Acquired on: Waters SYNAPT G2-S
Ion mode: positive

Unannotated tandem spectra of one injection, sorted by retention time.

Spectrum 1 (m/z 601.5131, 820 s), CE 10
67.0541	1
71.0844	1
81.0697	2
83.0854	1
93.0707	1
95.0816	2
96.0902	1
109.0980	1
123.1181	2
135.1179	1
149.1310	2
152.1498	1
176.1507	2
193.1028	1
215.1770	1
227.1811	1
233.1852	1
235.1295	1
237.2213	1
266.2576	1
276.2724	1
319.2596	2
320.2681	1
321.2719	1
340.2874	1
382.3138	1
386.3068	1
387.1324	1
512.8653	1
534.2767	1
534.3246	1
545.4882	1
545.5074	1
546.4893	1
578.0333	1
601.5121	100

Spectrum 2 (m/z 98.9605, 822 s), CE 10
64.1128	23
70.7876	19
72.9627	19
74.0041	100
97.2501	19

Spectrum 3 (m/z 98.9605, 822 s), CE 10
63.5416	100
70.2068	93
93.7626	93

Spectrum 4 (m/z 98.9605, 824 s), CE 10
55.6571	54
62.7497	38
77.8720	38
78.5212	44
80.8663	100
82.6176	38
87.7059	38

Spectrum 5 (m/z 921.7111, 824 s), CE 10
108.0845	3
267.7769	2
289.2551	1
300.2629	1
329.9472	1
419.3424	2
474.8304	1
502.3365	1
536.9572	2
551.5003	1
572.2792	2
576.4979	1
599.5049	1
601.5157	1
657.2005	1
731.1830	2
781.1047	4
783.0522	1
818.6759	1
824.2129	1
838.8503	2
842.7739	2
845.8190	2
847.7512	1
872.2248	2
874.3660	3
876.5548	2
903.7271	5
903.7435	6
904.7305	2
906.6520	2
907.7664	1
908.0256	2
919.7004	3
919.7175	1
921.7121	100

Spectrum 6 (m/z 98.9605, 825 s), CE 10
62.2205	88
64.8182	100
65.5805	100
71.4955	88
85.1528	94

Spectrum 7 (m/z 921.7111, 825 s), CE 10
154.8589	2
214.9182	4
251.1772	1
269.1040	3
280.8885	1
317.1917	2
389.3354	4
492.9438	1
503.5243	2
523.4714	2
532.8132	2
538.8428	2
541.5164	2
559.3152	3
577.5092	2
667.0069	2
677.9106	3
683.6700	2
690.5869	2
726.4113	2
738.4177	2
744.6219	3
751.7812	2
765.0389	3
767.6071	5
823.5933	3
835.5635	3
860.5794	2
895.6479	1
903.7324	6
904.7305	7
904.7540	2
905.7451	6
919.7079	11
919.7392	1
921.7102	100

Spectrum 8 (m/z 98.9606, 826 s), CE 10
55.5066	100
76.8187	93
80.7934	98
90.4874	97

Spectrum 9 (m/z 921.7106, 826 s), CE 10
53.8973	2
114.1509	2
185.0786	2
215.2600	1
216.9510	4
217.2016	15
289.2439	3
313.2650	2
362.7894	2
407.9903	1
466.7322	6
504.1307	2
523.1475	3
566.0805	2
568.4365	3
575.4996	2
578.5107	2
584.1614	3
598.9592	4
667.2824	2
747.1884	3
761.2354	2
815.3914	2
817.9269	4
823.1552	4
824.5580	2
878.0799	3
894.6641	2
904.8113	2
916.7806	4
918.1609	3
919.7054	3
919.7192	2
920.1064	4
920.1872	15
921.7095	100

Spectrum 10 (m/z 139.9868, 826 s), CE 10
74.0194	46
98.9604	46
100.9561	100
138.1801	38

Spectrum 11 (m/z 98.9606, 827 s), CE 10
63.0377	88
68.8864	100
80.9744	88
93.0992	88

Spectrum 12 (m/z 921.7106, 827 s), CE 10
73.9950	2
128.8643	2
264.1340	2
362.7834	2
364.3461	2
399.4278	2
404.1692	2
442.7242	2
538.8830	4
563.8470	3
638.5314	2
660.6525	2
680.3794	9
681.4799	2
692.8171	3
700.2554	2
709.8060	2
773.7741	2
779.5295	2
785.5699	2
790.4139	2
798.5505	7
798.5844	6
811.4185	2
837.5551	3
864.5670	6
890.4236	3
919.7062	18
921.7126	100

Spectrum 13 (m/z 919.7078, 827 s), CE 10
50.0201	3
194.9590	2
201.9894	3
218.1092	7
303.1419	3
424.2609	2
436.3965	3
465.5050	4
537.5532	3
616.1262	2
675.2698	2
683.4641	2
687.3260	3
695.9902	3
804.5613	3
807.2353	3
840.2682	2
841.5286	2
844.7587	3
846.8695	2
852.8741	2
877.7132	2
877.7285	5
878.7104	4
879.6580	4
879.7393	2
882.7058	2
893.6846	12
893.7003	7
894.6957	20
895.6946	4
898.7755	4
903.7292	8
904.7315	4
904.7819	2
919.7041	100

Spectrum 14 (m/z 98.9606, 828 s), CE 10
53.7114	100
63.6441	84
86.4200	84
88.5478	84

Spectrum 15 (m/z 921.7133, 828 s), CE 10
128.1039	3
278.9380	4
301.3091	4
346.2708	5
389.3022	8
475.4697	4
490.7119	10
516.4208	10
587.0930	16
603.1293	4
626.4104	6
627.5267	6
661.2982	5
661.9491	10
674.3729	9
681.4766	10
728.5406	7
782.4705	3
828.8367	5
829.3845	6
848.5167	3
877.4341	6
877.6970	4
919.6909	23
919.7117	5
921.7065	100

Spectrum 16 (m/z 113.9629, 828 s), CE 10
61.6933	100
81.5552	94

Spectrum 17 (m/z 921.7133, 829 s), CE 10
84.0790	6
98.9080	6
271.0692	6
287.7739	6
330.2824	6
348.1792	6
421.2411	5
450.5108	5
507.9081	5
538.5728	6
549.5654	6
577.8270	10
583.4224	6
625.5125	6
654.8682	10
709.1422	5
709.8613	14
723.1375	5
740.5872	8
758.5937	5
810.4302	8
836.0695	8
853.7021	8
893.6901	6
893.7220	6
894.6735	6
897.7285	14
915.1848	16
919.6895	9
919.7063	8
921.7092	100

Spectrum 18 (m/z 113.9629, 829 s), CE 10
53.1108	70
56.3833	91
59.0446	70
61.3299	74
65.5208	70
69.3034	100
76.2728	61
81.1908	65
97.0481	96
97.4197	65

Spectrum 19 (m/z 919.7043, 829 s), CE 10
64.8886	6
287.8836	10
344.2308	3
538.8400	3
548.5181	4
555.9481	2
619.5974	2
625.8665	2
674.6733	3
743.1079	3
751.9900	2
754.3451	6
766.0065	5
781.4955	3
788.2046	3
799.7151	6
835.3746	5
843.8180	3
871.6732	7
885.5568	3
893.6880	8
893.7325	3
895.6349	5
895.6938	4
917.9766	3
918.0033	4
919.7021	100

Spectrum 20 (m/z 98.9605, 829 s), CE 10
54.4952	100
78.3463	100
83.2208	93

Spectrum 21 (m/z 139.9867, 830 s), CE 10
53.4971	68
74.8074	64
97.9729	100
100.1391	86
110.1919	64

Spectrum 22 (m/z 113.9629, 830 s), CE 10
68.9663	35
94.6184	37
96.1319	100
105.3888	33

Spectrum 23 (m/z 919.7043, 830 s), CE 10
96.9603	2
113.8385	2
230.1007	2
365.8614	2
379.2371	5
397.4815	2
418.6726	2
503.0340	3
542.6158	2
649.0240	3
690.4494	3
742.4621	3
768.6843	2
804.6481	6
828.5603	2
855.6042	2
873.5190	3
876.5092	4
890.6201	2
891.8572	2
893.6810	4
893.6950	8
894.6955	4
895.6752	3
919.7073	100

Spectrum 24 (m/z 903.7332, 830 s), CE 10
175.1862	5
453.3680	9
517.7814	5
599.5009	33
602.7009	9
810.5793	10
816.5498	10
825.0725	5
838.5990	11
844.4245	9
903.7284	100

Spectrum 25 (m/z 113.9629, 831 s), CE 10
65.8977	57
67.8294	50
74.9651	100
79.5958	54
110.4835	57

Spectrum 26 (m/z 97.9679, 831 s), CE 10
51.1903	100
57.1341	94
82.9223	94
95.3516	100

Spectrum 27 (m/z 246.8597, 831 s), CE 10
127.8641	33
130.9068	43
145.9034	54
147.9186	85
149.9014	40
149.9060	49
162.9087	41
190.9314	100
199.1003	31
203.1134	28
203.1340	26

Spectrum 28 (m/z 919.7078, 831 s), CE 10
109.9650	3
116.0890	4
186.9251	3
236.9552	3
261.9825	4
349.0446	4
515.0043	4
526.4304	3
746.7732	3
803.1858	6
865.7694	3
869.3934	4
888.3844	4
889.3671	3
905.4985	3
919.7023	100

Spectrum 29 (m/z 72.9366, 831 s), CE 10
72.1477	100

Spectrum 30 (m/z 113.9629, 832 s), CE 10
70.7674	100
75.2785	88

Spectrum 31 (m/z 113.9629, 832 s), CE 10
59.0713	91
101.0989	88
106.8612	100
112.1528	94

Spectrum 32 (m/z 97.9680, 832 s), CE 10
51.1082	52
56.1718	100
58.8794	43
67.1839	40
69.2806	43
85.5606	40

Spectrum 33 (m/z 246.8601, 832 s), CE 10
70.8889	16
105.9198	16
105.9550	16
141.1796	16
149.9045	100
150.9112	23
154.0195	16
154.1136	16
174.0511	16
188.9008	54

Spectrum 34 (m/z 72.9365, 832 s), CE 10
51.4220	100
61.8636	25
65.9576	29
66.1099	24

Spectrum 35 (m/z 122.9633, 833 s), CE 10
62.8063	93
62.8860	93
71.4936	100
80.7366	93
93.0518	100

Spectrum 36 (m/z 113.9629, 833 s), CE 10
67.4331	80
67.6046	70
81.2815	70
96.0819	75
113.9630	100

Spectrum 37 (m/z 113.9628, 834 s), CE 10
62.2800	61
68.4370	65
72.9422	61
75.3231	65
82.4620	72
87.3039	65
108.4712	100

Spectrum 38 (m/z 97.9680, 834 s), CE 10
56.0556	70
84.8828	75
91.9512	100
91.9662	70

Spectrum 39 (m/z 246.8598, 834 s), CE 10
111.9793	26
116.9192	14
132.9051	10
149.9051	100
183.7883	13
188.9027	39
190.9330	42
199.7901	9
213.8828	27

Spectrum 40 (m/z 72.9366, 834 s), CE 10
69.2024	100
